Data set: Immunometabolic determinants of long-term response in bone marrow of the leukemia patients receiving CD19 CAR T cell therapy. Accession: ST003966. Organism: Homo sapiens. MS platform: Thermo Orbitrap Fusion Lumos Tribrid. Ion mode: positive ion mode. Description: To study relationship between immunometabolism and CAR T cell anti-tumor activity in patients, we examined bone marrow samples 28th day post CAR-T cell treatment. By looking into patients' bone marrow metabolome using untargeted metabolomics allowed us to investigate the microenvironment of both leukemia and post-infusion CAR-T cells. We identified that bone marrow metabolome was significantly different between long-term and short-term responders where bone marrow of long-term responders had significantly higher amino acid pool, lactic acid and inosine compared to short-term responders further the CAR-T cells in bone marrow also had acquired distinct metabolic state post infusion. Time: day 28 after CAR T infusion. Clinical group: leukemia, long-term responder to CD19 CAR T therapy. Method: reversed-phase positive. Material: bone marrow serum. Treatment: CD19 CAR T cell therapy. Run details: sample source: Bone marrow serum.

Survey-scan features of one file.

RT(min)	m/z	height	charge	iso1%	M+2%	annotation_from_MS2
0.99	872.832	2.2e7	1	16	-
0.99	940.819	2.0e7	1	14	-
0.99	744.845	1.9e7	1	20	-
0.99	718.838	1.8e7	1	16	11
0.99	676.857	1.8e7	1	19	-
0.99	778.838	1.7e7	1	20	-
0.99	710.851	1.7e7	1	20	-
0.99	294.939	1.7e7	1	6	-
0.99	786.825	1.7e7	1	18	-
0.99	854.812	1.5e7	1	13	9
0.99	812.832	1.5e7	-	-	-
0.99	846.825	1.5e7	1	19	-
0.99	1008.806	1.5e7	1	19	-
0.99	642.863	1.4e7	1	14	-
0.99	880.819	1.3e7	1	24	-
0.99	514.875	1.2e7	1	9	9
0.99	608.870	1.1e7	-	-	-
0.99	914.812	1.1e7	1	21	-
0.99	922.799	1.1e7	1	20	12
0.99	948.806	1.0e7	1	25	-
0.99	1178.774	9.0e6	1	23	-
0.99	839.340	8.4e6	2	150	-
0.99	982.799	8.2e6	1	31	-
0.99	805.346	8.1e6	1	11	-
0.99	1016.794	7.8e6	1	20	-
0.99	771.353	7.6e6	1	15	-
0.99	990.787	7.4e6	1	21	13
0.99	1144.779	7.0e6	1	22	-
1.00	446.888	2.1e7	1	8	7
1.00	650.850	1.6e7	1	14	9
1.00	582.863	1.5e7	1	10	-
1.00	378.900	1.3e7	1	7	9
1.01	624.847	3.2e7	-	-	-
1.01	692.835	3.1e7	1	18	-
1.01	760.822	3.1e7	-	-	-
1.01	828.809	2.4e7	-	-	-
1.01	765.837	1.0e7	-	-	-
1.01	697.849	9.8e6	1	46	-
1.01	867.818	7.6e6	-	-	-
1.01	833.824	7.5e6	-	-	-
1.01	901.811	6.8e6	-	-	-
1.02	216.923	4.9e7	-	-	-
1.02	420.885	3.5e7	-	-	-
1.02	556.860	3.1e7	-	-	-
1.02	488.872	2.9e7	-	-	-
1.02	352.898	1.9e7	-	-	-
1.03	175.119	3.0e7	1	6	-	Arginine, C6H14N4O2 [M+H]+
1.03	156.077	9.6e6	-	-	-	histidine, C6H9N3O2 [M+H]+
1.04	147.076	7.0e7	1	5	-
1.04	130.050	5.2e7	-	-	-
1.04	191.040	4.1e7	-	-	-
1.04	169.058	3.3e7	1	6	-
1.06	162.112	2.9e8	1	8	1	C7H16NO3+
1.06	148.060	1.1e7	1	5	-	glutamic acid, C5H9NO4 [M+H]+
1.07	203.052	2.7e8	1	7	1
1.07	383.115	2.0e7	1	14	3
1.07	151.144	7.4e6	-	-	-	C6H19N2O2+
1.10	118.086	5.7e7	1	4	-
1.11	132.077	2.2e7	-	-	-	Creatine, C4H9N3O2 [M+H]+
1.13	146.118	1.2e7	1	8	-	C7H16NO2+
1.15	116.071	1.3e8	1	0	-	C5H10NO2+
1.15	117.074	7.6e6	1	8	-
1.19	130.086	8.6e6	1	7	-	C6H12NO2+
1.23	144.102	3.2e8	1	0	-	C7H14NO2+
1.23	145.105	2.3e7	1	2	-
1.27	371.101	2.0e7	1	30	16
1.33	160.133	3.2e7	1	9	-	C8H18NO2+
1.35	126.137	5.9e8	1	0	1
1.37	126.136	9.7e8	1	0	1
1.37	118.086	7.9e7	1	9	1	C5H12NO2+
1.37	127.139	5.6e7	1	12	1
1.37	125.131	1.7e7	-	-	-
1.37	148.118	9.1e6	1	4	-
1.39	118.086	1.2e8	1	6	-	C5H12NO2+
1.42	126.137	1.1e8	1	4	-
1.44	139.982	1.4e7	-	-	-
1.44	118.086	1.3e7	-	-	-	C5H12NO2+
1.44	267.059	8.4e6	1	10	-
1.48	204.123	1.7e8	1	10	1	C9H18NO4+
1.48	144.102	6.8e6	1	8	-
1.49	169.036	3.8e8	1	6	1
1.49	337.064	1.3e7	-	-	-	C10H9N8O6+
1.50	150.058	1.1e8	1	5	-	Methionine, C5H11NO2S [M+H]+
1.50	137.046	9.0e7	1	5	-
1.50	288.189	5.3e7	1	12	2
1.50	270.179	4.2e7	1	12	2
1.50	133.032	3.5e7	-	-	-	C5H9O2S+
1.50	130.086	1.9e7	1	6	-	C6H12NO2+
1.50	280.139	1.2e7	1	12	-	C11H22NO7+
1.50	262.129	1.0e7	1	14	-	C11H20NO6+
1.50	123.055	1.0e7	-	-	-	Nicotinamide, C6H6N2O [M+H]+
1.50	229.155	6.9e6	1	12	-	C11H21N2O3+
1.52	315.019	2.6e7	1	12	6
1.52	126.136	2.1e7	-	-	-
1.52	170.977	7.5e6	-	-	-
1.56	202.180	1.1e7	1	12	-	4-Hydroxy-1-(2-hydroxyethyl)-2,2,6,6-tetramethylpiperidine, C11H23NO2 [M+H]+
1.58	219.041	2.5e7	1	7	2
1.58	214.086	6.8e6	1	10	2
1.61	153.041	2.1e7	1	5	-
1.61	215.016	1.3e7	1	6	2
